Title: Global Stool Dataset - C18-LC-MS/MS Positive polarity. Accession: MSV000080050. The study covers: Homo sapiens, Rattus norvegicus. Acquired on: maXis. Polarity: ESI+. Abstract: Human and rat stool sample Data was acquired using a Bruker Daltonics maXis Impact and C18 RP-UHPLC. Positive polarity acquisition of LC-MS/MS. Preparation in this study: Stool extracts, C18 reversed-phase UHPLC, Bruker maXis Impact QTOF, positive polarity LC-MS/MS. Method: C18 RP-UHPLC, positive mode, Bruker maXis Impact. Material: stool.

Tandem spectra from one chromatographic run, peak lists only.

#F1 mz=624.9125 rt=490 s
100.0376 : 8,
100.1117 : 28,
128.1063 : 14,
144.1012 : 8,
152.1072 : 6,
156.1007 : 15,
157.0979 : 9,
171.1478 : 9,
172.1302 : 7,
186.1126 : 16,
188.1263 : 7,
199.1440 : 16,
210.1482 : 9,
222.1483 : 5,
240.1589 : 7,
242.1008 : 6,
253.1553 : 9,
270.1793 : 6,
271.1630 : 6,
281.1492 : 6,
298.2133 : 16,
299.1601 : 6,
323.2311 : 6,
425.3131 : 11,
477.9951 : 5,
540.0048 : 13,
622.0312 : 100,
623.0332 : 26

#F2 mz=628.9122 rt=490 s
98.0957 : 17,
100.0388 : 33,
100.1114 : 100,
128.1069 : 27,
142.0866 : 22,
144.1006 : 26,
145.1058 : 17,
154.1215 : 38,
156.1031 : 26,
157.0993 : 21,
171.1472 : 37,
172.1341 : 17,
182.1181 : 21,
188.1290 : 26,
199.1435 : 54,
210.1476 : 52,
215.1385 : 30,
224.1655 : 29,
240.1609 : 20,
253.1566 : 17,
257.1873 : 26,
270.1820 : 27,
284.2012 : 20,
298.2129 : 24,
354.1995 : 18,
425.3123 : 23,
487.8175 : 17,
534.3283 : 18

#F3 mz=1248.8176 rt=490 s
114.0906 : 27,
142.0858 : 82,
199.1433 : 23,
210.1126 : 13,
210.1494 : 29,
213.1254 : 15,
228.1229 : 28,
241.1917 : 18,
242.1034 : 25,
244.1219 : 13,
271.1700 : 14,
298.2142 : 21,
323.2330 : 21,
425.3104 : 44,
540.3751 : 16,
629.8867 : 23,
630.3798 : 13,
636.8986 : 12,
653.4556 : 13,
705.4539 : 17,
1216.8319 : 25,
1234.8348 : 100,
1235.8412 : 51,
1236.8606 : 23,
1243.8088 : 20,
1244.8135 : 35,
1245.8220 : 27,
1248.8223 : 45

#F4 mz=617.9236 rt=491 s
100.0401 : 43,
100.1120 : 100,
114.0914 : 28,
128.1064 : 32,
142.0858 : 46,
143.0825 : 18,
144.1018 : 32,
154.1227 : 45,
156.1021 : 40,
157.0979 : 36,
171.1486 : 37,
172.1320 : 33,
196.0963 : 34,
199.1433 : 97,
210.1483 : 28,
215.1391 : 18,
239.1752 : 27,
240.1610 : 20,
257.1876 : 22,
268.1665 : 19,
270.1797 : 32,
284.1959 : 24,
298.2124 : 47,
323.2299 : 19,
354.2762 : 19,
413.2745 : 21,
425.3111 : 24,
540.0015 : 16

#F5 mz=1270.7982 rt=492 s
98.0956 : 3,
100.0397 : 2,
142.0863 : 8,
199.1425 : 2,
240.1577 : 3,
241.1918 : 3,
242.0990 : 3,
244.1179 : 3,
298.2132 : 2,
299.2094 : 2,
357.2787 : 3,
358.2809 : 3,
395.2620 : 2,
425.3098 : 5,
523.3738 : 2,
710.4659 : 2,
726.4907 : 3,
1232.8242 : 3,
1233.8062 : 3,
1248.8170 : 3,
1248.8690 : 2,
1249.8285 : 6,
1250.8424 : 11,
1251.8428 : 8,
1252.8379 : 4,
1253.8086 : 2,
1268.7892 : 5,
1270.8007 : 100

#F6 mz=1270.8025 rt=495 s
128.1068 : 3,
142.0845 : 5,
199.1443 : 3,
210.1513 : 2,
222.1445 : 3,
241.1884 : 4,
244.1158 : 2,
327.1895 : 2,
357.2812 : 3,
413.2780 : 2,
426.3193 : 2,
487.3084 : 3,
636.9243 : 2,
637.8698 : 2,
644.3965 : 2,
644.8761 : 2,
665.8416 : 3,
1129.7338 : 3,
1230.8169 : 2,
1232.8407 : 2,
1233.8147 : 5,
1248.8081 : 4,
1249.8110 : 5,
1250.8258 : 16,
1251.8376 : 13,
1252.8296 : 4,
1268.8014 : 4,
1270.7977 : 100

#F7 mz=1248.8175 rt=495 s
100.0391 : 16,
114.0916 : 28,
142.0857 : 93,
199.1431 : 20,
210.1465 : 35,
228.1231 : 25,
241.1929 : 34,
242.1012 : 33,
270.1823 : 13,
298.2105 : 21,
312.2292 : 23,
323.2317 : 16,
413.2743 : 20,
425.3105 : 41,
653.4584 : 16,
692.4671 : 12,
710.4899 : 15,
837.5695 : 18,
1216.8340 : 21,
1217.8329 : 19,
1232.8235 : 17,
1234.8408 : 100,
1235.8422 : 59,
1236.8431 : 18,
1243.8093 : 14,
1244.8170 : 20,
1245.8105 : 16,
1248.8192 : 59

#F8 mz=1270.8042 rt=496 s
100.0398 : 3,
114.0915 : 2,
128.1081 : 2,
142.0868 : 8,
186.1130 : 4,
199.1366 : 2,
210.1474 : 3,
226.1105 : 2,
241.1857 : 3,
242.1024 : 3,
355.2883 : 2,
357.2810 : 3,
415.2786 : 3,
580.3605 : 3,
683.8367 : 2,
1105.7228 : 2,
1232.8141 : 3,
1233.8241 : 2,
1248.8247 : 5,
1249.8021 : 7,
1249.8260 : 6,
1250.8368 : 9,
1251.8383 : 8,
1252.8176 : 4,
1252.8558 : 7,
1268.7738 : 3,
1268.8373 : 3,
1270.8011 : 100

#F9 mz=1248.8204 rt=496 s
100.0411 : 13,
114.0901 : 25,
142.0855 : 67,
156.0983 : 13,
199.1450 : 14,
210.1489 : 28,
228.1224 : 32,
241.1904 : 31,
242.1026 : 27,
298.2123 : 21,
312.2287 : 15,
323.2327 : 17,
425.3115 : 32,
426.3062 : 11,
540.3757 : 14,
567.3857 : 12,
636.8991 : 12,
637.3845 : 12,
709.4825 : 13,
710.4793 : 14,
723.4600 : 15,
837.5791 : 15,
1216.8290 : 22,
1234.8354 : 100,
1235.8429 : 54,
1236.8485 : 12,
1244.8187 : 13,
1248.8164 : 45

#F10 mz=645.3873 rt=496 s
100.1126 : 45,
144.1075 : 20,
154.0895 : 17,
154.1233 : 21,
168.1044 : 18,
182.1192 : 49,
210.1496 : 86,
213.1308 : 20,
240.1607 : 25,
318.6773 : 20,
331.6928 : 26,
396.7238 : 22,
404.7242 : 18,
417.2473 : 20,
431.7459 : 18,
453.2735 : 19,
461.7473 : 19,
515.7924 : 17,
523.2639 : 18,
523.7944 : 18,
572.8443 : 55,
573.3630 : 40,
580.8464 : 18,
581.3417 : 21,
635.8784 : 30,
636.3738 : 46,
643.8856 : 100,
645.3846 : 58

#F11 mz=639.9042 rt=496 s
100.1117 : 8,
165.0909 : 9,
182.1150 : 8,
186.1176 : 6,
210.1484 : 12,
257.1913 : 6,
257.2137 : 6,
310.6806 : 7,
317.6742 : 6,
353.2189 : 7,
417.2489 : 7,
558.8583 : 11,
563.8359 : 9,
572.8550 : 26,
573.3574 : 32,
573.8604 : 16,
574.3681 : 8,
574.8636 : 7,
622.8999 : 10,
623.3956 : 6,
627.8951 : 12,
628.3965 : 18,
628.8890 : 13,
636.8944 : 95,
637.3947 : 100,
637.9012 : 76,
638.4018 : 42,
639.9077 : 46

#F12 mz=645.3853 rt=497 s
100.1120 : 49,
140.0692 : 27,
182.1165 : 65,
183.1219 : 36,
210.1469 : 100,
211.1487 : 31,
222.1457 : 55,
240.1561 : 37,
323.2310 : 42,
358.2791 : 40,
361.7036 : 29,
367.2108 : 41,
410.2193 : 34,
417.2611 : 27,
460.2713 : 31,
515.2788 : 29,
572.8547 : 60,
573.3503 : 31,
573.3589 : 39,
581.3336 : 32,
634.8683 : 39,
635.4011 : 30,
635.8846 : 32,
636.3903 : 27,
636.8760 : 42,
637.3752 : 31,
642.8484 : 28,
645.3918 : 88

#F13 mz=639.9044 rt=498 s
98.0959 : 5,
100.0393 : 8,
142.0837 : 6,
154.1216 : 7,
165.0891 : 22,
168.0989 : 7,
182.1148 : 7,
210.1457 : 17,
296.1808 : 6,
431.2495 : 7,
451.7749 : 7,
496.3053 : 8,
550.3424 : 5,
550.8371 : 5,
572.8557 : 34,
573.3548 : 21,
573.8547 : 12,
622.9014 : 14,
623.4041 : 11,
623.8822 : 6,
628.3980 : 8,
628.8978 : 7,
636.8975 : 93,
636.9676 : 6,
637.3974 : 100,
637.8955 : 73,
638.3978 : 20,
639.9040 : 42

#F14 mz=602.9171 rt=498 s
100.1123 : 40,
114.0912 : 43,
125.0988 : 22,
142.0860 : 50,
144.1003 : 55,
154.1222 : 23,
156.1012 : 24,
156.1382 : 37,
157.0932 : 36,
157.1335 : 21,
165.0882 : 30,
172.1345 : 61,
182.1181 : 27,
185.1272 : 49,
199.1431 : 35,
210.1493 : 41,
213.1589 : 33,
224.1626 : 53,
225.1652 : 29,
227.1733 : 22,
257.1847 : 50,
269.1845 : 30,
270.1797 : 100,
284.1982 : 47,
285.1922 : 41,
397.2817 : 26,
411.2943 : 32,
469.3065 : 24

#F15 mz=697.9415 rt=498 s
100.0399 : 52,
100.1131 : 100,
128.1075 : 30,
142.0864 : 30,
154.1197 : 18,
156.1031 : 22,
157.0960 : 27,
171.1483 : 33,
172.1351 : 90,
200.1450 : 20,
210.1480 : 22,
224.1651 : 57,
225.1606 : 20,
227.1850 : 24,
237.1497 : 20,
257.1846 : 42,
269.1879 : 21,
270.1808 : 46,
284.1966 : 19,
285.1754 : 31,
298.2115 : 35,
325.1696 : 21,
354.2754 : 20,
397.2777 : 30,
398.2860 : 19,
425.3129 : 41,
510.3710 : 23,
694.5054 : 22

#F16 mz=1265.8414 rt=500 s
114.0911 : 18,
142.0847 : 35,
210.1499 : 23,
224.1629 : 16,
241.1902 : 17,
242.1013 : 20,
244.1180 : 17,
269.1845 : 16,
298.2131 : 20,
299.2542 : 14,
312.2257 : 18,
357.2721 : 18,
384.2844 : 18,
401.3331 : 17,
425.3137 : 27,
636.9036 : 18,
637.3874 : 22,
644.3760 : 17,
644.8832 : 45,
645.3840 : 19,
837.5851 : 15,
1232.8395 : 20,
1248.8282 : 100,
1249.8296 : 73,
1250.8124 : 45,
1251.8204 : 22,
1261.8259 : 21,
1261.8750 : 15

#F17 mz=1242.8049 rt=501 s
142.0861 : 15,
210.1428 : 9,
211.1539 : 6,
228.1214 : 6,
244.2117 : 5,
270.1744 : 5,
299.2162 : 6,
357.2659 : 5,
357.2928 : 8,
397.2768 : 5,
425.3163 : 6,
459.3482 : 7,
460.3588 : 9,
463.2406 : 5,
528.3839 : 6,
538.3085 : 5,
622.3912 : 8,
628.9069 : 8,
630.3839 : 7,
636.8983 : 9,
637.3968 : 6,
637.9165 : 9,
638.4022 : 6,
653.4447 : 5,
1222.8037 : 5,
1238.8556 : 8,
1240.7894 : 25,
1242.8145 : 100

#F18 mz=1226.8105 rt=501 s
100.0460 : 7,
140.1015 : 7,
142.0841 : 11,
190.1834 : 7,
224.1640 : 10,
230.1398 : 7,
241.1905 : 8,
242.1968 : 9,
298.2143 : 8,
347.0681 : 7,
357.2769 : 30,
369.3062 : 7,
383.3346 : 12,
384.3359 : 7,
401.3328 : 13,
401.3546 : 21,
402.3376 : 17,
441.2590 : 7,
524.3761 : 7,
589.7708 : 7,
695.4642 : 11,
696.4993 : 8,
1204.8253 : 12,
1206.8511 : 7,
1223.8176 : 11,
1224.7675 : 13,
1224.8223 : 11,
1226.8091 : 100

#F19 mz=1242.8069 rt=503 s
142.0849 : 5,
216.1482 : 5,
242.1057 : 5,
270.2005 : 4,
357.2696 : 8,
384.2995 : 4,
415.2759 : 6,
425.3152 : 4,
459.2618 : 5,
459.3451 : 11,
460.3416 : 5,
497.2808 : 4,
512.3328 : 4,
621.8721 : 5,
622.3986 : 5,
629.8852 : 4,
636.9045 : 6,
637.3909 : 6,
637.8929 : 7,
694.4808 : 5,
720.7507 : 4,
1221.8529 : 6,
1222.8719 : 5,
1237.8469 : 4,
1238.8561 : 5,
1240.7866 : 26,
1241.2528 : 4,
1242.8080 : 100

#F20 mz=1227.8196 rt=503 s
142.0895 : 8,
156.1037 : 11,
199.1493 : 13,
213.1263 : 7,
224.1652 : 11,
269.8086 : 7,
279.1431 : 7,
280.2047 : 8,
313.2018 : 11,
339.2541 : 7,
365.3071 : 8,
365.3314 : 8,
383.3369 : 19,
403.3429 : 10,
441.2483 : 7,
447.2856 : 7,
631.3863 : 8,
643.9348 : 7,
645.7468 : 7,
704.8619 : 7,
705.4608 : 10,
1101.6997 : 8,
1188.7847 : 8,
1205.8506 : 7,
1206.8177 : 17,
1224.7882 : 9,
1225.7792 : 8,
1227.8206 : 100

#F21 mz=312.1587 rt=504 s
103.0535 : 10,
112.0748 : 4,
115.0532 : 8,
131.0490 : 26,
135.0441 : 4,
138.0915 : 6,
141.0689 : 71,
142.0735 : 11,
149.0237 : 2,
159.0444 : 5,
161.0592 : 11,
164.1075 : 4,
169.0647 : 100,
170.0674 : 14,
185.0573 : 2,
197.0593 : 31,
198.0626 : 4,
199.0745 : 28,
200.0773 : 6,
227.0697 : 51,
228.0735 : 14,
312.1589 : 7

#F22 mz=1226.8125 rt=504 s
109.1006 : 4,
142.0874 : 6,
143.0912 : 4,
156.1062 : 5,
200.1404 : 5,
210.1488 : 9,
217.1342 : 4,
279.1676 : 5,
289.2234 : 4,
309.2498 : 4,
317.1082 : 4,
357.2838 : 7,
383.3350 : 4,
510.3655 : 4,
525.3878 : 5,
588.8394 : 5,
606.8752 : 4,
622.4130 : 6,
737.2538 : 4,
821.5471 : 4,
966.5229 : 4,
1204.8383 : 4,
1205.8088 : 5,
1206.8190 : 15,
1221.8734 : 5,
1222.8184 : 8,
1224.8003 : 7,
1226.8126 : 100

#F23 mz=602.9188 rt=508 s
100.0397 : 41,
100.1116 : 73,
114.0911 : 39,
128.1055 : 25,
142.0854 : 52,
144.1013 : 27,
156.1022 : 52,
156.1376 : 100,
157.0958 : 37,
157.1343 : 45,
165.0901 : 85,
166.1223 : 40,
172.1320 : 25,
184.1334 : 23,
185.1277 : 63,
199.1443 : 32,
210.1473 : 58,
212.1269 : 34,
222.1486 : 25,
224.1642 : 41,
240.1576 : 32,
241.1904 : 41,
269.1899 : 33,
270.1801 : 35,
271.1885 : 24,
284.1977 : 54,
397.2795 : 39,
411.2940 : 69

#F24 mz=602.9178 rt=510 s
98.0971 : 25,
100.0395 : 23,
100.1119 : 70,
114.0906 : 19,
128.1068 : 17,
142.0860 : 37,
144.1015 : 36,
156.1009 : 17,
156.1375 : 85,
157.0975 : 29,
157.1344 : 34,
165.0912 : 100,
172.1342 : 20,
185.1296 : 41,
185.1631 : 16,
194.1179 : 17,
210.1478 : 32,
212.1283 : 24,
213.1600 : 14,
222.1472 : 17,
224.1644 : 18,
241.1911 : 32,
256.2026 : 19,
269.1860 : 20,
270.1823 : 26,
284.1959 : 38,
397.2809 : 15,
411.2979 : 38

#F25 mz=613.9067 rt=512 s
98.0980 : 28,
100.0381 : 52,
100.1122 : 100,
125.0957 : 23,
142.0863 : 23,
144.1007 : 46,
154.1200 : 25,
156.1004 : 26,
156.1377 : 58,
157.0981 : 48,
170.1175 : 26,
171.1489 : 28,
172.1343 : 41,
197.1260 : 42,
199.1430 : 47,
210.1494 : 24,
215.1362 : 42,
224.1646 : 27,
227.1743 : 36,
241.1904 : 55,
257.1872 : 35,
269.1856 : 25,
270.1801 : 24,
271.1996 : 35,
284.1911 : 26,
352.2614 : 27,
397.2855 : 31,
425.3084 : 25

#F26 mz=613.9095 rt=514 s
98.0967 : 63,
100.0426 : 36,
100.1134 : 88,
107.0818 : 34,
114.0927 : 39,
128.1111 : 37,
142.0872 : 31,
146.1180 : 27,
154.1216 : 44,
156.1024 : 39,
156.1373 : 100,
157.0994 : 34,
157.1441 : 47,
171.1498 : 38,
172.1346 : 57,
197.1277 : 40,
198.1297 : 25,
199.1431 : 47,
210.1514 : 52,
224.1654 : 30,
240.1595 : 40,
241.1906 : 35,
257.1795 : 52,
269.1910 : 43,
285.1790 : 36,
298.2147 : 30,
321.2276 : 26,
413.2580 : 33

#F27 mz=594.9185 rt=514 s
100.1125 : 100,
114.0904 : 17,
127.0890 : 19,
142.0868 : 26,
143.0827 : 16,
153.0543 : 16,
155.0104 : 16,
156.1000 : 21,
156.1349 : 20,
166.1234 : 27,
199.1460 : 17,
223.1826 : 15,
224.1631 : 35,
225.1659 : 16,
226.1196 : 19,
251.1746 : 17,
251.2105 : 18,
257.1808 : 19,
259.2038 : 17,
270.1818 : 56,
271.1852 : 21,
322.2112 : 29,
337.2745 : 19,
397.2786 : 17,
398.2867 : 16,
411.2928 : 21,
435.2989 : 20,
534.3660 : 22

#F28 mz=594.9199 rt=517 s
100.1118 : 59,
114.0895 : 23,
115.0843 : 20,
142.0853 : 41,
143.0829 : 32,
149.1291 : 32,
162.0546 : 45,
166.1228 : 50,
210.1431 : 27,
224.1652 : 46,
225.1627 : 23,
241.1881 : 23,
249.0880 : 21,
251.1782 : 34,
263.2358 : 33,
269.1801 : 22,
270.1809 : 50,
282.1715 : 20,
284.2038 : 19,
322.2123 : 20,
323.1978 : 33,
325.2653 : 24,
337.2772 : 100,
396.3205 : 29,
397.2763 : 23,
562.3596 : 24,
592.4015 : 20,
593.4034 : 22

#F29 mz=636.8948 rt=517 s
100.1112 : 29,
155.0129 : 12,
165.0929 : 21,
188.0840 : 12,
191.1029 : 13,
199.1414 : 18,
210.1468 : 11,
224.1672 : 13,
277.2198 : 12,
297.1640 : 16,
302.1222 : 12,
311.2581 : 28,
438.2474 : 13,
509.3237 : 15,
557.8482 : 12,
566.8448 : 12,
572.8483 : 27,
573.3295 : 15,
573.3663 : 24,
573.8730 : 14,
574.8611 : 13,
617.3802 : 12,
623.9169 : 11,
628.9196 : 13,
634.3513 : 13,
634.3810 : 16,
635.3757 : 33,
636.8966 : 100

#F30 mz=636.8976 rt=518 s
100.1136 : 27,
119.0837 : 21,
128.1104 : 15,
130.0856 : 15,
144.1030 : 25,
165.0912 : 22,
210.1465 : 32,
211.0341 : 16,
211.1546 : 17,
219.1660 : 16,
224.1655 : 37,
311.2600 : 25,
337.2238 : 15,
356.2191 : 16,
364.3914 : 16,
500.7910 : 17,
505.7944 : 15,
558.8467 : 20,
572.8513 : 41,
573.3615 : 25,
573.8692 : 18,
580.8455 : 18,
581.4005 : 16,
605.8818 : 17,
627.8951 : 21,
634.3876 : 18,
635.3765 : 20,
636.8969 : 100

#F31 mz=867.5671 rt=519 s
96.0907 : 7,
177.1076 : 7,
177.1328 : 6,
184.1386 : 6,
197.1346 : 7,
199.1040 : 6,
263.1366 : 8,
301.1660 : 6,
362.2645 : 6,
381.3130 : 8,
431.2474 : 7,
452.2562 : 6,
483.1517 : 6,
507.3110 : 8,
510.2971 : 8,
510.3523 : 8,
534.4695 : 6,
551.2390 : 7,
551.3035 : 9,
565.8558 : 9,
604.8894 : 6,
621.8809 : 8,
622.4056 : 11,
622.9034 : 11,
623.5845 : 6,
644.3821 : 8,
865.4271 : 6,
867.5706 : 100

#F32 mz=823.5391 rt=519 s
88.9902 : 6,
100.1116 : 7,
142.0882 : 15,
185.1271 : 8,
204.0904 : 9,
210.1464 : 8,
238.1217 : 8,
247.2469 : 6,
252.2162 : 7,
265.1471 : 6,
302.2778 : 6,
310.6604 : 7,
408.4171 : 6,
483.3113 : 7,
505.2045 : 6,
509.2488 : 7,
532.4034 : 10,
566.3736 : 11,
575.3258 : 7,
599.8011 : 8,
617.6324 : 8,
620.8574 : 6,
621.8995 : 9,
622.3759 : 13,
691.4630 : 6,
699.7319 : 7,
821.4968 : 14,
823.5388 : 100

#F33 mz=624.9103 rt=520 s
114.0901 : 5,
165.0903 : 12,
186.1126 : 6,
199.1406 : 5,
210.1478 : 6,
224.1666 : 9,
270.1771 : 5,
271.1635 : 4,
290.9149 : 4,
331.9486 : 6,
339.2490 : 4,
391.9838 : 4,
413.9771 : 4,
425.3091 : 4,
455.9926 : 6,
475.9894 : 7,
477.9865 : 10,
540.0057 : 19,
541.0129 : 6,
558.0159 : 7,
565.8580 : 9,
566.3508 : 9,
566.8412 : 6,
621.8906 : 10,
622.0305 : 100,
622.3957 : 16,
622.8923 : 10,
623.0335 : 37

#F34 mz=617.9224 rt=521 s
100.0393 : 80,
100.1120 : 92,
114.0900 : 36,
128.1057 : 28,
156.1013 : 40,
156.1403 : 30,
157.0972 : 36,
172.1329 : 100,
182.1167 : 56,
197.1286 : 44,
199.1424 : 63,
210.1496 : 37,
215.1358 : 35,
224.1626 : 100,
228.1184 : 34,
239.1723 : 38,
240.1572 : 26,
243.1669 : 38,
257.1891 : 31,
270.1812 : 48,
285.1868 : 35,
296.1973 : 30,
314.2068 : 24,
351.9579 : 24,
393.9652 : 35,
477.9854 : 27,
540.0057 : 56,
565.8521 : 36

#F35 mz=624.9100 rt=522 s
100.1124 : 3,
144.1034 : 3,
165.0912 : 17,
186.1130 : 4,
199.1412 : 4,
224.1654 : 5,
242.1020 : 3,
270.1805 : 3,
287.9521 : 3,
331.9515 : 3,
351.9648 : 3,
393.9712 : 4,
413.9731 : 3,
455.9886 : 6,
475.9972 : 4,
477.9910 : 5,
540.0075 : 16,
541.0050 : 5,
558.0206 : 6,
565.8483 : 5,
566.3510 : 4,
612.8908 : 3,
613.3841 : 3,
621.8875 : 5,
622.0314 : 100,
622.3942 : 10,
622.8912 : 4,
623.0333 : 33

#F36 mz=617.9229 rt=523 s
100.1118 : 100,
128.1082 : 23,
142.0853 : 30,
144.1034 : 28,
154.1234 : 29,
156.1008 : 49,
157.0974 : 51,
170.1191 : 25,
172.1319 : 59,
194.1169 : 22,
197.1284 : 34,
199.1449 : 61,
210.1475 : 32,
224.1631 : 99,
225.1745 : 29,
243.1654 : 39,
257.1868 : 71,
270.1779 : 41,
285.1892 : 29,
313.2705 : 24,
354.2751 : 27,
397.2793 : 24,
455.9906 : 22,
475.9835 : 30,
477.9910 : 22,
540.0067 : 80,
558.0123 : 34,
612.8898 : 22

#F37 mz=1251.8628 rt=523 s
100.0402 : 27,
114.0905 : 37,
142.0861 : 48,
156.1017 : 28,
194.1162 : 36,
197.1286 : 51,
199.1401 : 27,
212.1300 : 34,
215.1349 : 31,
224.1652 : 70,
228.1204 : 35,
242.1060 : 26,
255.2000 : 22,
298.2111 : 31,
397.2813 : 36,
425.3192 : 29,
441.3041 : 34,
621.8940 : 25,
693.4943 : 26,
710.4882 : 21,
1216.8093 : 32,
1217.8116 : 37,
1217.8591 : 37,
1234.8347 : 100,
1235.8510 : 84,
1236.8546 : 59,
1248.8125 : 29,
1249.8177 : 47

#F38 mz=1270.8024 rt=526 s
199.1406 : 6,
204.0854 : 9,
213.1196 : 7,
224.1681 : 11,
241.2234 : 6,
270.1744 : 8,
299.2165 : 6,
312.2201 : 7,
376.2565 : 6,
495.3121 : 6,
510.3519 : 7,
576.3605 : 6,
592.4432 : 6,
613.4133 : 7,
636.9048 : 6,
679.4321 : 8,
820.4175 : 6,
861.3510 : 6,
951.6465 : 6,
967.9702 : 6,
1119.7405 : 7,
1230.7985 : 7,
1233.8187 : 7,
1250.8342 : 7,
1251.8486 : 7,
1251.8744 : 6,
1268.8091 : 19,
1270.8049 : 100

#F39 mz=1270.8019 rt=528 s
104.1074 : 7,
142.0849 : 7,
199.1744 : 6,
210.1505 : 7,
224.1635 : 7,
226.1046 : 10,
299.2132 : 8,
357.1988 : 7,
366.1426 : 7,
443.3066 : 9,
510.3742 : 7,
515.2663 : 7,
520.3289 : 12,
550.2355 : 7,
595.1463 : 8,
623.3759 : 7,
629.2807 : 8,
643.9150 : 7,
724.4731 : 8,
725.5051 : 6,
1121.7839 : 7,
1248.8225 : 10,
1249.7831 : 7,
1250.8088 : 11,
1250.8538 : 18,
1251.8331 : 14,
1268.7712 : 21,
1270.8053 : 100

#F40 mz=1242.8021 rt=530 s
165.0920 : 5,
171.1496 : 7,
224.1612 : 7,
227.1864 : 4,
242.1043 : 5,
255.2146 : 4,
352.1752 : 6,
434.3738 : 4,
495.4409 : 4,
520.3360 : 4,
522.1341 : 5,
622.8903 : 9,
636.8920 : 5,
637.3888 : 7,
674.5091 : 5,
1100.7216 : 4,
1210.7903 : 4,
1211.7986 : 9,
1211.8560 : 7,
1212.7930 : 9,
1213.8049 : 7,
1214.7961 : 5,
1221.8278 : 6,
1230.7997 : 4,
1239.7825 : 4,
1240.7926 : 81,
1240.9484 : 7,
1242.8094 : 100

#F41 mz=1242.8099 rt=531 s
133.0818 : 5,
159.0870 : 5,
215.1357 : 6,
267.1221 : 5,
268.1739 : 4,
318.6646 : 5,
542.3060 : 8,
615.4266 : 5,
627.3531 : 4,
631.3824 : 4,
636.8921 : 6,
637.3817 : 7,
644.9703 : 5,
842.5255 : 4,
920.9072 : 4,
1204.8254 : 8,
1210.8055 : 4,
1212.8136 : 12,
1213.9475 : 5,
1214.8037 : 5,
1220.7700 : 7,
1220.8324 : 5,
1221.8102 : 4,
1221.8735 : 5,
1239.7906 : 9,
1240.8000 : 86,
1241.0636 : 5,
1242.8074 : 100

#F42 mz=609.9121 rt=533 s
100.1122 : 100,
114.0910 : 57,
128.1075 : 33,
142.0869 : 31,
156.1030 : 60,
156.1375 : 47,
157.0975 : 35,
165.0965 : 41,
166.0903 : 35,
171.1490 : 32,
186.1108 : 60,
188.1330 : 29,
197.1669 : 38,
199.1433 : 61,
210.1533 : 60,
225.1630 : 33,
241.1962 : 36,
251.1790 : 32,
270.1840 : 39,
273.1827 : 32,
284.1968 : 37,
298.2138 : 50,
323.2419 : 27,
340.2597 : 43,
352.2665 : 26,
354.2739 : 36,
383.2649 : 47,
425.3096 : 38

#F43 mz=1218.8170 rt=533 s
142.0855 : 69,
156.1426 : 23,
194.1173 : 21,
199.1412 : 33,
210.1486 : 83,
212.1295 : 30,
224.1657 : 36,
241.1941 : 36,
242.1049 : 29,
243.1109 : 21,
269.1825 : 27,
298.2132 : 49,
323.2399 : 28,
370.1988 : 25,
383.2646 : 22,
411.2956 : 34,
425.3129 : 42,
479.2995 : 34,
511.3680 : 22,
623.4431 : 23,
661.4807 : 23,
1200.8580 : 23,
1204.8390 : 45,
1205.8364 : 27,
1213.8048 : 31,
1214.8125 : 26,
1216.7899 : 23,
1218.8141 : 100

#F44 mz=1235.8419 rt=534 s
100.0376 : 39,
114.0930 : 42,
128.1087 : 35,
142.0889 : 62,
171.1493 : 46,
194.1189 : 71,
197.1267 : 56,
199.1450 : 83,
210.1457 : 79,
212.1293 : 78,
213.1211 : 46,
224.1623 : 67,
241.1960 : 61,
298.2141 : 92,
312.2278 : 62,
322.2077 : 37,
323.2254 : 52,
354.2697 : 42,
425.3127 : 100,
426.3140 : 49,
467.3263 : 36,
510.3622 : 39,
691.4858 : 37,
711.4794 : 38,
1216.8184 : 77,
1218.8260 : 59,
1220.7957 : 52,
1235.8431 : 86

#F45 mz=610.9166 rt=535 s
98.0978 : 28,
100.1127 : 87,
107.0877 : 26,
128.1066 : 60,
142.0852 : 25,
156.0993 : 35,
166.1230 : 23,
171.1496 : 43,
172.1297 : 27,
182.1209 : 25,
184.1411 : 28,
186.1100 : 73,
199.1448 : 100,
199.1712 : 27,
200.1494 : 24,
210.1478 : 55,
214.1062 : 32,
224.1655 : 24,
241.1900 : 25,
256.1656 : 24,
270.1830 : 56,
271.1648 : 43,
295.1951 : 29,
298.2126 : 29,
341.2035 : 24,
383.2805 : 26,
547.3578 : 23,
609.3867 : 24

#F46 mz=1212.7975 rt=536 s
115.0725 : 4,
115.0917 : 5,
133.0839 : 5,
158.9640 : 5,
189.0967 : 5,
203.9577 : 4,
204.2047 : 5,
210.1480 : 6,
211.1568 : 7,
307.2189 : 4,
329.1889 : 6,
352.1786 : 4,
404.1302 : 4,
443.8871 : 4,
521.3391 : 6,
611.3152 : 4,
622.8895 : 4,
643.4055 : 5,
643.8745 : 4,
681.4648 : 7,
863.8907 : 4,
873.3226 : 5,
922.3121 : 5,
1100.6862 : 6,
1100.8708 : 4,
1191.7882 : 7,
1210.7661 : 12,
1212.7948 : 100

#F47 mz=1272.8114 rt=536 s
164.0464 : 7,
224.1736 : 6,
241.2018 : 6,
245.0481 : 7,
299.1403 : 8,
305.2292 : 6,
329.1384 : 7,
347.2237 : 6,
396.2487 : 6,
396.3200 : 6,
496.3395 : 7,
518.3299 : 6,
663.3476 : 6,
687.7111 : 6,
693.2424 : 6,
740.4581 : 6,
763.2950 : 8,
767.7938 : 7,
863.4935 : 7,
897.2334 : 6,
998.7741 : 7,
1240.7781 : 7,
1251.8060 : 7,
1268.7843 : 17,
1270.1393 : 8,
1270.8076 : 100,
1270.9624 : 9,
1272.8037 : 73

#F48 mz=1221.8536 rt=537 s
142.0850 : 50,
184.0683 : 24,
199.1440 : 38,
210.1505 : 100,
211.1506 : 36,
212.1272 : 25,
224.1647 : 27,
225.1678 : 32,
241.1883 : 23,
244.1290 : 23,
270.1853 : 22,
298.2160 : 35,
312.2295 : 45,
323.2376 : 25,
425.3104 : 52,
496.3462 : 26,
510.3628 : 27,
596.3600 : 25,
680.4741 : 29,
680.5076 : 32,
808.5859 : 31,
1076.7401 : 44,
1186.7972 : 28,
1202.8171 : 36,
1204.8229 : 75,
1205.8210 : 60,
1218.8225 : 52,
1219.8086 : 45

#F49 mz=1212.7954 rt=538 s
173.1278 : 4,
184.0792 : 4,
210.1039 : 3,
210.1419 : 3,
242.0980 : 3,
313.2684 : 4,
316.0757 : 3,
379.1656 : 3,
413.2154 : 3,
425.3015 : 3,
564.3223 : 3,
614.2184 : 3,
614.8741 : 3,
630.3982 : 3,
637.4548 : 4,
644.3932 : 3,
713.4536 : 3,
749.7093 : 3,
943.7390 : 5,
973.6061 : 3,
1101.7063 : 3,
1190.7853 : 4,
1191.8118 : 3,
1192.7760 : 3,
1194.8243 : 3,
1210.7211 : 3,
1210.8035 : 5,
1212.7991 : 100

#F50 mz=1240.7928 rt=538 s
135.1188 : 6,
136.1235 : 7,
142.0840 : 8,
164.8979 : 6,
194.1154 : 6,
199.1425 : 16,
210.1572 : 9,
284.1953 : 6,
325.1120 : 6,
352.2705 : 6,
426.3253 : 8,
502.2634 : 6,
510.3706 : 9,
518.3226 : 7,
621.9226 : 10,
628.8719 : 6,
637.4276 : 6,
654.4646 : 6,
838.5335 : 7,
1212.7664 : 11,
1214.7777 : 6,
1220.8123 : 11,
1221.8446 : 10,
1236.8247 : 10,
1237.8418 : 6,
1238.7855 : 17,
1238.8529 : 6,
1240.7975 : 100

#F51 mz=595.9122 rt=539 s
98.0972 : 22,
100.0412 : 23,
100.1115 : 50,
143.0802 : 39,
146.1180 : 29,
156.1015 : 21,
156.1378 : 100,
157.1313 : 38,
166.1258 : 18,
185.1286 : 24,
210.1510 : 38,
213.1197 : 19,
227.1733 : 27,
228.1745 : 21,
239.1809 : 22,
241.1842 : 41,
242.1969 : 23,
255.2018 : 19,
257.1826 : 21,
270.1864 : 26,
284.1995 : 35,
337.2639 : 20,
381.2437 : 41,
399.2659 : 21,
411.2966 : 33,
412.2920 : 19,
468.3463 : 21,
539.3691 : 20
